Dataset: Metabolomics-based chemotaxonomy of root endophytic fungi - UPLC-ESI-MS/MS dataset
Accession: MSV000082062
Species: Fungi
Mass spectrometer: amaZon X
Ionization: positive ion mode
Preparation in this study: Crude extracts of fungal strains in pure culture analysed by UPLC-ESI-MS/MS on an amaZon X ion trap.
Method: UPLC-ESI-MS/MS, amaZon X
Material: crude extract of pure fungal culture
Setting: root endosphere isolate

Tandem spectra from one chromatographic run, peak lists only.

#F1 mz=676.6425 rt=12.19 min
peaks <- data.frame(mz_array = c(218.0901, 236.0788, 260.0674, 336.1705, 337.1654, 350.1495, 351.2020, 354.1769, 368.1708, 376.2559, 379.1932, 432.2779, 435.2521, 448.2249, 449.2552, 460.1766, 463.2649, 481.2133, 482.3104, 489.2142, 549.2334, 550.1880, 563.2788, 564.2421, 565.3199, 615.3888, 620.2803, 630.3754, 631.4264, 639.3162, 640.2112, 643.4369, 657.3333, 658.4535, 659.4178, 660.3044),
  intensity_array = c(13, 6, 6, 96, 28, 50, 12, 14, 8, 6, 5, 14, 6, 5, 21, 11, 38, 68, 5, 6, 58, 17, 100, 18, 6, 6, 7, 8, 6, 9, 6, 5, 21, 18, 26, 12))

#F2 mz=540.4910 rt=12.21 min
peaks <- data.frame(mz_array = c(208.1190, 239.1000, 243.1944, 244.2133, 261.1754, 283.1350, 284.1000, 286.1683, 321.1511, 325.1953, 326.1328, 327.0820, 367.1720, 381.2287, 410.2608, 415.1655, 427.2432, 439.1522, 443.2549, 459.1418, 465.2829, 475.2394, 479.3103, 480.3100, 481.2656, 482.1503, 493.3445, 494.2423, 495.2768, 507.2096, 511.2269, 521.1985, 521.4703, 522.2736, 523.2177, 524.3315),
  intensity_array = c(14, 17, 16, 15, 41, 55, 32, 15, 18, 24, 16, 17, 16, 15, 15, 22, 33, 19, 15, 21, 23, 22, 57, 28, 37, 14, 28, 16, 34, 31, 17, 50, 32, 78, 100, 68))

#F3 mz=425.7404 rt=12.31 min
peaks <- data.frame(mz_array = c(175.1115, 189.0544, 193.1949, 213.1158, 231.1178, 271.1092, 325.2131, 327.1828, 337.1357, 379.2707, 389.2676, 397.3007, 407.2477, 408.2370, 409.2634),
  intensity_array = c(4, 13, 4, 5, 13, 3, 4, 3, 6, 5, 9, 10, 100, 29, 16))

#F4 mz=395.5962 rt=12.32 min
peaks <- data.frame(mz_array = c(142.9218, 157.1436, 169.0883, 189.1224, 199.0751, 211.1989, 215.2112, 237.1103, 241.0797, 251.0742, 253.1913, 263.1445, 265.1662, 269.1774, 270.1974, 271.1262, 279.1861, 283.1446, 291.2039, 293.1465, 294.1864, 297.1846, 299.2547, 307.1901, 308.2516, 311.1869, 312.2322, 313.2399, 325.1845, 335.1929, 336.2318, 337.2476, 353.1875, 376.2548, 377.2912, 378.2751),
  intensity_array = c(4, 4, 5, 5, 4, 5, 4, 5, 11, 24, 5, 4, 7, 29, 13, 9, 5, 7, 4, 32, 4, 11, 5, 19, 4, 76, 18, 4, 15, 12, 6, 7, 6, 5, 100, 20))

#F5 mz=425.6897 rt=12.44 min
peaks <- data.frame(mz_array = c(189.1277, 193.2042, 213.0989, 229.0740, 231.1216, 301.1193, 325.2138, 327.1961, 355.1444, 365.2214, 379.2881, 380.2192, 389.2111, 392.3316, 397.2504, 406.2780, 407.2265, 408.2576, 409.2604),
  intensity_array = c(5, 3, 4, 4, 10, 13, 3, 4, 4, 5, 6, 4, 9, 3, 9, 7, 100, 19, 4))

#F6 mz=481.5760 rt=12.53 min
peaks <- data.frame(mz_array = c(355.2029, 356.2059, 383.1617, 453.3767, 462.2216, 463.2330, 464.2603, 465.2045),
  intensity_array = c(100, 19, 3, 25, 4, 6, 13, 4))

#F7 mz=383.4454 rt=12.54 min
peaks <- data.frame(mz_array = c(120.9861, 123.0703, 145.1455, 147.1668, 149.0116, 157.0436, 161.0925, 167.0828, 171.1146, 173.0500, 175.1601, 179.0399, 181.0406, 191.0299, 199.0964, 200.0532, 203.2226, 207.0655, 213.1452, 216.1474, 218.0531, 219.0196, 227.1629, 229.1641, 230.1441, 231.1531, 259.1742, 275.1315, 276.0916, 301.0742, 313.1802, 327.2940, 364.1685, 364.3927, 365.4015, 375.3061),
  intensity_array = c(26, 42, 20, 16, 19, 19, 30, 32, 26, 16, 23, 64, 19, 19, 18, 20, 61, 21, 16, 18, 16, 19, 18, 100, 18, 19, 25, 90, 19, 36, 17, 17, 40, 28, 16, 30))

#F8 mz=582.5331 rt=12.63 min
peaks <- data.frame(mz_array = c(199.0674, 205.1154, 210.9520, 214.0147, 227.0037, 228.0119, 236.8849, 238.0278, 241.9251, 246.0388, 271.0015, 280.1787, 284.0748, 302.0830, 303.0694, 365.1446, 379.1468, 433.2546, 460.2957, 461.2410, 470.2405, 473.2896, 476.2131, 488.3374, 489.1738, 490.1745, 522.2588, 523.2642, 532.2007, 533.2300, 534.2190, 535.1802, 547.4236, 553.3339, 562.4960, 563.3304),
  intensity_array = c(20, 10, 13, 50, 13, 27, 7, 9, 11, 15, 44, 16, 11, 100, 14, 12, 10, 7, 9, 16, 11, 8, 10, 37, 14, 9, 32, 19, 20, 14, 12, 10, 10, 12, 9, 26))

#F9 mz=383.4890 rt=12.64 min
peaks <- data.frame(mz_array = c(133.1467, 144.0529, 147.0463, 153.1469, 163.0761, 171.0296, 200.9544, 211.0963, 219.1501, 227.2107, 231.2678, 237.0549, 240.2410, 241.0787, 245.1156, 251.0857, 257.1415, 261.1261, 267.1623, 272.9280, 275.0747, 276.0083, 281.1739, 285.0840, 287.1106, 305.1469, 308.3029, 315.0479, 320.1161, 334.3658, 337.1790, 352.2991, 360.7614, 361.8388, 363.1785, 365.1833),
  intensity_array = c(16, 20, 21, 17, 61, 20, 24, 20, 23, 20, 22, 29, 21, 31, 32, 17, 46, 19, 20, 19, 50, 20, 29, 23, 33, 15, 20, 17, 25, 26, 24, 25, 18, 18, 17, 100))

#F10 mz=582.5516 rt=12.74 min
peaks <- data.frame(mz_array = c(198.9965, 214.0454, 226.0699, 226.9952, 228.0269, 268.2364, 271.0154, 271.9866, 278.2189, 280.2516, 283.9407, 292.2672, 302.0569, 303.0703, 305.0028, 308.2170, 310.1804, 322.2399, 328.2285, 394.2718, 460.2591, 489.2162, 518.7275, 530.4653, 531.3245, 532.1981, 533.2478, 534.4117, 546.5341, 548.4581, 550.1753, 563.2095, 564.3226, 565.3240, 566.4685, 567.2390),
  intensity_array = c(8, 11, 8, 14, 33, 8, 29, 11, 9, 10, 8, 16, 66, 28, 7, 81, 32, 11, 22, 8, 7, 28, 7, 13, 11, 21, 35, 8, 7, 90, 7, 35, 25, 12, 100, 7))

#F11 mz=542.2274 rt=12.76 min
peaks <- data.frame(mz_array = c(161.0700, 162.1347, 173.0639, 178.0312, 179.0577, 186.0819, 187.0865, 202.0670, 208.0459, 215.0698, 220.0318, 224.0152, 230.0066, 231.9854, 243.1951, 244.1111, 245.1978, 246.0779, 247.9681, 248.9768, 261.1720, 262.1437, 263.2036, 264.1286, 277.1377, 280.0336, 282.0771, 283.1576, 325.9482, 419.2023, 468.3234, 508.2408, 522.3214, 523.2051, 524.3273, 525.2457),
  intensity_array = c(71, 17, 17, 37, 27, 11, 9, 16, 21, 10, 15, 8, 19, 9, 38, 8, 41, 27, 73, 17, 100, 45, 50, 25, 14, 9, 15, 9, 10, 16, 11, 8, 18, 9, 17, 10))

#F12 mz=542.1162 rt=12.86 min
peaks <- data.frame(mz_array = c(159.1070, 161.0476, 173.1625, 178.0412, 179.1071, 187.0468, 202.0491, 206.1080, 208.0611, 215.1619, 221.1715, 230.0883, 233.0418, 234.1572, 243.1685, 245.2368, 246.1383, 248.0015, 249.0280, 261.2250, 263.2348, 264.1298, 279.1884, 280.0491, 281.0639, 282.0388, 327.1727, 468.2083, 469.2849, 481.2214, 482.2531, 483.2226, 522.3308, 523.3839, 524.2960, 525.1520),
  intensity_array = c(14, 79, 23, 37, 15, 16, 18, 13, 14, 10, 10, 14, 11, 11, 38, 41, 36, 77, 11, 100, 51, 30, 11, 55, 60, 14, 16, 16, 10, 18, 10, 10, 48, 26, 37, 13))

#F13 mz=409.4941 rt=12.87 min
peaks <- data.frame(mz_array = c(173.0924, 189.1142, 201.1362, 225.1506, 227.2070, 229.1464, 231.0944, 239.1055, 243.1268, 244.1532, 249.1466, 257.1288, 258.1270, 263.1271, 265.1440, 267.1413, 281.1571, 282.1389, 283.1501, 284.1205, 285.1428, 293.0995, 295.1218, 307.2142, 321.1835, 323.1915, 337.1257, 339.2324, 351.1809, 363.3102, 373.2662, 381.2834, 389.2215, 390.2299, 391.2158, 392.2696),
  intensity_array = c(12, 18, 22, 16, 12, 50, 12, 16, 55, 27, 15, 41, 16, 12, 24, 35, 27, 19, 37, 38, 34, 11, 12, 11, 16, 31, 11, 18, 24, 12, 14, 13, 36, 39, 100, 25))

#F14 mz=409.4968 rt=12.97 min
peaks <- data.frame(mz_array = c(173.1373, 195.1233, 199.0505, 201.0941, 205.2105, 209.1411, 211.1122, 213.1418, 223.1020, 225.1223, 227.1179, 229.1779, 239.2472, 249.0965, 253.1969, 265.0909, 266.0861, 267.1279, 268.1162, 281.1767, 283.1256, 284.1435, 285.1341, 286.1642, 295.1513, 303.1965, 307.1468, 308.1437, 321.1623, 351.2303, 365.2386, 366.3364, 373.2503, 391.2617, 392.2368, 393.3539),
  intensity_array = c(7, 7, 7, 7, 6, 6, 10, 6, 27, 14, 16, 9, 11, 27, 7, 19, 10, 60, 11, 7, 24, 70, 57, 6, 9, 11, 20, 6, 16, 11, 35, 9, 11, 100, 22, 7))

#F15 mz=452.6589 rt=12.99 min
peaks <- data.frame(mz_array = c(172.1720, 310.3472, 312.3475, 313.3502, 434.3634, 436.2736),
  intensity_array = c(9, 14, 100, 27, 3, 9))

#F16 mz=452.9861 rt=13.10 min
peaks <- data.frame(mz_array = c(194.0417, 281.1377, 283.0184, 295.1517, 309.1322, 310.3738, 311.1786, 312.3633, 313.3582, 315.1622, 324.9023, 325.1885, 337.0972, 341.1821, 362.3173, 374.2740, 392.3018, 406.3544, 410.2958, 411.1752, 413.1866, 420.2820, 421.2801, 431.0173, 431.4330, 431.7509, 432.1997, 432.7908, 433.1913, 433.4609, 433.7745, 434.1697, 435.2352, 436.0016, 436.4969, 449.8994),
  intensity_array = c(7, 6, 7, 26, 53, 7, 13, 71, 18, 8, 8, 14, 10, 26, 7, 12, 9, 7, 12, 61, 49, 100, 15, 8, 8, 8, 11, 9, 13, 9, 7, 11, 11, 7, 12, 7))

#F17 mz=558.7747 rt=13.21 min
peaks <- data.frame(mz_array = c(213.9771, 227.0742, 228.0410, 236.7690, 253.1410, 271.0384, 284.0455, 284.2204, 298.2702, 302.0912, 303.0352, 437.2248, 438.2597, 439.3344, 440.3218, 449.2213, 455.2239, 479.2959, 480.3635, 498.2332, 499.3146, 510.2785, 540.2484, 542.3173, 543.4796),
  intensity_array = c(8, 4, 9, 3, 4, 11, 3, 3, 3, 21, 4, 6, 3, 100, 24, 3, 3, 17, 7, 5, 4, 4, 6, 5, 3))

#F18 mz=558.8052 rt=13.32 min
peaks <- data.frame(mz_array = c(213.9723, 227.0351, 228.0077, 239.0736, 271.0396, 284.0753, 302.0757, 395.2378, 439.3371, 440.3217, 455.2766, 479.3368, 480.2896, 540.2747, 541.3773),
  intensity_array = c(9, 4, 5, 3, 8, 4, 23, 3, 100, 23, 3, 19, 6, 6, 4))

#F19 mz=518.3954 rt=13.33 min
peaks <- data.frame(mz_array = c(161.0567, 174.0256, 177.1165, 178.0745, 186.0829, 187.0160, 189.0315, 201.9881, 203.0580, 205.0488, 206.0231, 208.1033, 217.0849, 220.0864, 230.0599, 230.9236, 234.1232, 236.1329, 238.9542, 248.0258, 249.0452, 262.0592, 280.1025, 287.1968, 303.0610, 332.2747, 376.2411, 443.2788, 446.3680, 486.2767, 487.3479, 488.2190, 489.1209, 489.3698, 499.2020, 501.2860),
  intensity_array = c(51, 7, 5, 25, 7, 7, 7, 5, 4, 7, 4, 29, 4, 9, 4, 4, 4, 5, 6, 100, 18, 4, 8, 7, 4, 6, 4, 5, 9, 11, 8, 11, 5, 4, 8, 6))

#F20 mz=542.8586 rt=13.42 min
peaks <- data.frame(mz_array = c(161.0154, 163.2002, 175.0855, 178.0661, 184.8971, 190.0906, 191.2037, 204.0916, 205.0916, 208.0200, 220.1495, 229.9819, 231.1008, 245.2094, 246.0548, 248.0239, 248.9604, 261.1458, 261.8884, 262.1638, 263.1740, 263.2892, 264.2620, 265.0740, 266.2392, 280.1524, 310.1332, 433.2057, 466.2018, 469.4263, 482.2325, 484.1261, 492.2096, 512.2543, 524.3247, 525.2246),
  intensity_array = c(55, 8, 5, 34, 6, 5, 5, 10, 11, 7, 7, 12, 7, 37, 9, 100, 14, 6, 5, 5, 44, 6, 13, 5, 6, 11, 5, 7, 10, 6, 6, 6, 11, 7, 6, 6))

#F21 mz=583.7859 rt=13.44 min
peaks <- data.frame(mz_array = c(177.0531, 200.1433, 213.9885, 227.0491, 227.9887, 229.9520, 255.0237, 269.9324, 271.0749, 283.2431, 284.1041, 302.0481, 303.1582, 354.3033, 376.0567, 399.2934, 451.1469, 461.2963, 473.2192, 473.4540, 489.8349, 490.2336, 491.1834, 495.1481, 533.2454, 534.2615, 535.2877, 536.2913, 537.2019, 538.3188, 540.3140, 546.2731, 546.7189, 564.2350, 565.2411, 566.4464),
  intensity_array = c(9, 15, 32, 13, 13, 11, 15, 15, 19, 8, 26, 54, 8, 13, 15, 12, 9, 9, 12, 11, 18, 100, 37, 9, 73, 62, 40, 25, 10, 11, 9, 12, 10, 94, 14, 75))

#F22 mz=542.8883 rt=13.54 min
peaks <- data.frame(mz_array = c(161.0234, 175.0545, 178.0082, 179.1395, 188.1019, 201.9954, 206.0987, 208.0825, 230.9965, 234.1708, 245.1750, 246.1581, 247.9970, 249.0708, 261.2545, 263.1972, 263.9855, 265.2585, 268.2130, 280.1071, 283.0516, 305.3277, 327.1173, 371.3292, 429.1956, 467.8441, 482.2570, 483.2894, 493.2324, 512.3087, 515.9908, 524.3208, 525.1835, 525.4532, 526.2965, 532.3403),
  intensity_array = c(47, 6, 27, 5, 8, 8, 8, 20, 6, 5, 25, 7, 100, 20, 6, 44, 5, 11, 8, 6, 6, 8, 5, 6, 6, 5, 7, 7, 5, 13, 6, 27, 13, 9, 7, 12))

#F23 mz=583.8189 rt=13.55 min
peaks <- data.frame(mz_array = c(240.1721, 300.0847, 300.3274, 302.0738, 315.2701, 338.1722, 368.2585, 369.1187, 371.1339, 440.3662, 469.2802, 471.2128, 473.1602, 490.2355, 491.2765, 509.3101, 509.5735, 510.2734, 519.3895, 520.4460, 521.3945, 534.3109, 535.2030, 537.3762, 538.4324, 539.2681, 541.2751, 548.4846, 549.5676, 552.2409, 564.3495, 564.6057, 565.2593, 565.5823, 566.4515, 567.4498),
  intensity_array = c(3, 4, 5, 5, 4, 3, 4, 5, 4, 6, 4, 4, 4, 9, 4, 4, 4, 5, 4, 4, 6, 8, 4, 3, 5, 4, 4, 14, 5, 4, 20, 8, 19, 3, 100, 38))

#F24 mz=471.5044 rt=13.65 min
peaks <- data.frame(mz_array = c(172.1804, 187.0884, 199.0780, 213.1234, 214.9717, 241.0400, 257.0682, 257.9180, 259.0771, 275.0129, 391.2514, 410.2886, 411.2701, 412.2376, 425.3141, 426.3952, 428.3403, 429.3463, 452.3138, 453.2579, 454.2534, 455.2123),
  intensity_array = c(5, 5, 5, 4, 6, 9, 14, 4, 20, 14, 4, 3, 11, 3, 9, 5, 18, 4, 6, 100, 20, 4))

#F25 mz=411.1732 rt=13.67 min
peaks <- data.frame(mz_array = c(135.1087, 147.0970, 159.1311, 161.1438, 171.1462, 173.0912, 187.1523, 191.1221, 199.1439, 201.1425, 213.1671, 227.1589, 229.1620, 239.1427, 241.1751, 251.2051, 267.1488, 269.1937, 270.1361, 271.2177, 283.1581, 284.1684, 285.1577, 286.1891, 287.1737, 309.1687, 323.2322, 341.2436, 353.2501, 354.2565, 365.2915, 373.2429, 375.2801, 391.2518, 392.2749, 393.2708),
  intensity_array = c(7, 6, 5, 7, 7, 11, 7, 13, 7, 5, 7, 10, 12, 5, 11, 8, 14, 41, 8, 6, 9, 5, 26, 5, 18, 6, 8, 11, 100, 25, 6, 6, 5, 21, 7, 23))

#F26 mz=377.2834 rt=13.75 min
peaks <- data.frame(mz_array = c(157.0679, 159.1203, 169.0907, 171.0930, 183.1028, 185.1221, 195.0519, 197.1418, 199.0483, 201.0884, 209.1273, 211.1500, 213.1484, 223.0946, 225.1634, 227.1369, 241.1196, 249.1158, 251.1500, 252.2019, 253.1664, 254.2130, 265.1665, 269.1633, 279.1240, 283.2217, 284.2568, 293.1820, 294.1692, 295.2242, 297.2814, 298.2515, 305.0693, 307.2092, 309.1970, 335.3182),
  intensity_array = c(4, 3, 4, 5, 13, 10, 4, 8, 6, 5, 6, 10, 9, 8, 5, 12, 4, 18, 38, 11, 24, 3, 6, 7, 6, 14, 5, 100, 19, 8, 12, 6, 4, 20, 4, 4))

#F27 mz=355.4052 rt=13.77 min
peaks <- data.frame(mz_array = c(133.0786, 145.0555, 147.1205, 149.1953, 157.1135, 159.1150, 161.1053, 173.0599, 185.0325, 187.1420, 197.1615, 201.1210, 213.0761, 215.1372, 217.1847, 227.1598, 229.1818, 231.1025, 233.0649, 241.1514, 243.1577, 245.1011, 253.2048, 255.1906, 256.1625, 257.1954, 259.1792, 269.1480, 270.2060, 295.1400, 299.0572, 309.2208, 310.2256, 319.1910, 337.1639, 338.1484),
  intensity_array = c(28, 29, 28, 21, 20, 30, 23, 17, 22, 72, 19, 24, 61, 64, 31, 51, 28, 32, 19, 29, 26, 24, 30, 100, 66, 52, 31, 63, 23, 39, 32, 98, 20, 51, 98, 26))

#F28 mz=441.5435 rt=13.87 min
peaks <- data.frame(mz_array = c(133.1592, 144.9865, 149.1137, 159.1887, 160.0596, 167.1161, 175.0648, 177.1379, 189.1462, 200.1468, 215.1470, 217.1447, 229.1649, 232.2094, 233.1299, 235.1032, 243.1398, 244.0975, 247.0715, 257.1385, 259.1785, 261.1813, 269.1790, 285.0786, 287.2003, 299.2033, 326.9594, 331.2093, 361.2098, 369.2036, 389.1942, 393.3030, 411.3194, 421.3041, 423.3120, 424.2597),
  intensity_array = c(19, 25, 22, 15, 13, 12, 13, 13, 24, 11, 12, 12, 30, 11, 23, 11, 26, 18, 15, 14, 39, 12, 16, 21, 56, 14, 11, 13, 11, 13, 11, 12, 24, 15, 100, 18))

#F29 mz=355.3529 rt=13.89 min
peaks <- data.frame(mz_array = c(145.0712, 157.1476, 159.1446, 161.1095, 165.0988, 171.1735, 177.1039, 187.1045, 187.9280, 199.0702, 203.0654, 203.2256, 213.0840, 220.0838, 227.0800, 228.1166, 231.1747, 231.9904, 241.1340, 243.1032, 255.1465, 256.1156, 265.1094, 266.1157, 270.1268, 277.1035, 291.2093, 295.1920, 296.2158, 299.1786, 309.1031, 311.1971, 325.1780, 328.3030, 336.1859, 337.1165),
  intensity_array = c(26, 60, 41, 26, 30, 30, 22, 88, 37, 26, 41, 23, 31, 21, 32, 57, 31, 22, 34, 27, 82, 44, 50, 25, 89, 26, 30, 44, 61, 33, 77, 23, 24, 26, 36, 100))

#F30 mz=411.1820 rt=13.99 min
peaks <- data.frame(mz_array = c(147.1057, 161.0741, 173.1173, 175.0853, 187.0392, 189.0475, 191.1385, 195.0750, 205.1146, 227.1750, 229.1324, 231.0800, 239.1699, 243.1068, 251.1845, 267.0911, 269.1457, 270.2228, 271.1265, 281.1833, 283.1428, 284.0689, 285.1161, 286.1501, 287.1625, 288.1478, 295.2059, 311.1734, 313.1880, 323.1612, 341.2072, 342.1212, 353.2657, 354.2759, 391.2271, 393.2684),
  intensity_array = c(12, 14, 13, 15, 10, 15, 19, 11, 9, 13, 15, 30, 9, 10, 17, 16, 46, 15, 12, 14, 11, 18, 100, 21, 96, 13, 18, 12, 16, 20, 47, 8, 25, 11, 19, 45))

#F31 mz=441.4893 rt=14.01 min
peaks <- data.frame(mz_array = c(145.0936, 147.1259, 189.1700, 201.1403, 206.9688, 217.1271, 230.7724, 235.1402, 241.1134, 242.1345, 244.1342, 245.0840, 270.3216, 279.1407, 283.1172, 287.2082, 298.2086, 314.0347, 315.1753, 317.1155, 378.1579, 383.2570, 395.1799, 395.3341, 396.2617, 397.3418, 404.1881, 410.2523, 411.3557, 412.2410, 414.2769, 422.2914, 422.9134, 423.3438, 424.2882, 425.1859),
  intensity_array = c(13, 10, 10, 21, 12, 11, 11, 10, 11, 42, 10, 100, 9, 10, 10, 25, 20, 18, 13, 14, 12, 13, 19, 11, 12, 15, 14, 11, 35, 20, 15, 65, 19, 80, 61, 15))

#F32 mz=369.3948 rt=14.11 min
peaks <- data.frame(mz_array = c(131.0947, 135.1426, 159.1273, 161.1149, 173.1684, 176.1751, 187.1743, 199.1333, 203.1241, 207.0671, 213.1409, 215.1750, 217.1988, 227.1354, 229.1363, 231.1024, 241.1478, 245.1640, 255.1036, 257.1314, 269.2172, 270.2120, 271.1513, 273.0099, 273.2903, 274.1485, 299.1907, 307.1871, 309.2105, 313.1578, 323.2344, 324.2849, 333.1998, 350.3168, 351.2568, 352.1898),
  intensity_array = c(15, 16, 18, 22, 16, 12, 32, 20, 18, 19, 16, 29, 14, 48, 34, 19, 21, 53, 23, 12, 53, 48, 17, 17, 13, 12, 18, 12, 34, 13, 100, 25, 29, 12, 69, 16))

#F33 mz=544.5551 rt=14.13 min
peaks <- data.frame(mz_array = c(159.1382, 160.0554, 161.0479, 162.0328, 178.0768, 179.0390, 187.0416, 202.0657, 207.9375, 220.1246, 221.1334, 230.0631, 247.3090, 248.0037, 248.9838, 250.0280, 262.0148, 265.2265, 266.1513, 280.0457, 312.2345, 485.2023, 512.2753, 524.4387, 526.2551, 527.3395),
  intensity_array = c(5, 7, 57, 4, 17, 4, 4, 13, 3, 7, 9, 15, 16, 100, 12, 3, 3, 34, 3, 6, 4, 4, 3, 9, 6, 5))

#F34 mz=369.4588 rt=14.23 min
peaks <- data.frame(mz_array = c(133.0719, 145.1342, 147.1147, 159.1628, 161.1009, 163.1540, 173.1208, 187.1995, 199.0976, 201.1602, 203.1230, 213.1096, 215.1569, 227.1473, 229.1743, 231.2000, 241.0810, 245.1138, 253.1658, 255.1621, 257.2216, 269.1724, 270.1940, 271.1805, 273.1755, 281.1910, 299.1645, 307.2496, 309.2013, 310.2503, 313.1629, 323.2510, 324.1778, 333.2126, 351.1880, 352.2466),
  intensity_array = c(13, 10, 13, 11, 16, 14, 16, 30, 10, 16, 13, 14, 15, 24, 40, 19, 10, 30, 16, 29, 10, 42, 44, 13, 17, 15, 11, 12, 42, 9, 10, 100, 13, 18, 48, 17))

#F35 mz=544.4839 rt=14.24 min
peaks <- data.frame(mz_array = c(161.0400, 177.9817, 189.1097, 203.0240, 207.1424, 207.9932, 230.0723, 247.9759, 249.1000, 256.0867, 265.2036, 275.0265, 280.1821, 311.3473, 314.0905, 320.0645, 329.1548, 331.1614, 332.1553, 347.0992, 471.3128, 485.2378, 486.2520, 500.4224, 502.2524, 514.3580, 524.5460, 525.3961, 525.5962, 526.3828, 527.3973, 528.3883),
  intensity_array = c(24, 6, 3, 3, 3, 4, 4, 26, 4, 3, 7, 4, 3, 3, 6, 4, 13, 12, 5, 6, 3, 21, 11, 3, 4, 5, 5, 53, 4, 28, 100, 40))

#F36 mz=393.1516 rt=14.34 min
peaks <- data.frame(mz_array = c(113.0281, 149.0182, 150.0408, 166.9869, 199.1075, 201.1125, 209.0501, 211.1297, 213.1055, 223.0577, 225.1404, 227.1213, 248.1233, 249.1278, 251.1017, 260.1172, 261.0585, 263.1228, 265.0803, 266.1121, 267.1257, 268.1396, 269.1543, 279.0585, 280.1700, 281.1313, 282.1108, 289.1722, 307.1213, 309.1307, 317.1837, 333.0855, 335.2062, 373.2648, 375.1521, 375.3214),
  intensity_array = c(7, 67, 8, 21, 11, 12, 6, 7, 7, 6, 5, 6, 5, 9, 10, 6, 6, 18, 7, 5, 21, 100, 33, 42, 6, 16, 5, 30, 7, 9, 6, 6, 6, 5, 6, 5))

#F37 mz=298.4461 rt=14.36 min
peaks <- data.frame(mz_array = c(122.9283, 125.0529, 128.9580, 140.0523, 141.0223, 157.0845, 175.0843, 177.1467, 180.8683, 184.2087, 185.1781, 186.0231, 213.2059, 222.1780, 227.2669, 237.9598, 239.1472, 241.1763, 245.0530, 251.0218, 254.3031, 255.1454, 255.9918, 256.3056, 267.8345, 269.3028, 278.2836, 279.2422, 280.0533),
  intensity_array = c(31, 12, 13, 9, 43, 26, 23, 14, 20, 20, 16, 41, 37, 61, 52, 16, 21, 9, 17, 42, 48, 100, 21, 37, 32, 21, 83, 34, 33))

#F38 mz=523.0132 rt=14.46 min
peaks <- data.frame(mz_array = c(221.1478, 225.0531, 265.2405, 268.1884, 270.3332, 271.3378, 298.3087, 299.3234, 335.2102, 350.1165, 493.3498, 505.3470),
  intensity_array = c(5, 3, 4, 8, 98, 21, 100, 15, 4, 3, 3, 4))

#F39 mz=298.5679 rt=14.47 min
peaks <- data.frame(mz_array = c(138.1147, 146.9906, 165.0829, 212.2094, 215.1471, 237.1104, 243.1470, 251.0533, 252.0844, 253.0528, 271.3030, 279.1462, 280.2997, 281.0214),
  intensity_array = c(55, 31, 20, 36, 48, 7, 65, 27, 47, 70, 74, 31, 100, 54))

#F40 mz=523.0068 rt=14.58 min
peaks <- data.frame(mz_array = c(197.1080, 201.0850, 255.0908, 270.3116, 271.2962, 283.1836, 296.3710, 297.1929, 298.3663, 299.3470, 309.1407, 310.1973, 323.3202, 351.2137, 379.2747, 391.3079, 395.1681, 396.1813, 397.1861, 439.1250, 440.1380, 441.1460, 442.2165, 450.2639, 461.3299, 463.3368, 465.3593, 477.3178, 478.3565, 493.3622, 498.3771, 503.2044, 504.4846, 505.3145, 506.3457, 521.3198),
  intensity_array = c(11, 5, 9, 93, 12, 8, 7, 9, 100, 23, 8, 7, 6, 12, 9, 7, 16, 8, 9, 40, 21, 23, 6, 7, 8, 12, 39, 12, 5, 12, 5, 16, 7, 14, 17, 6))
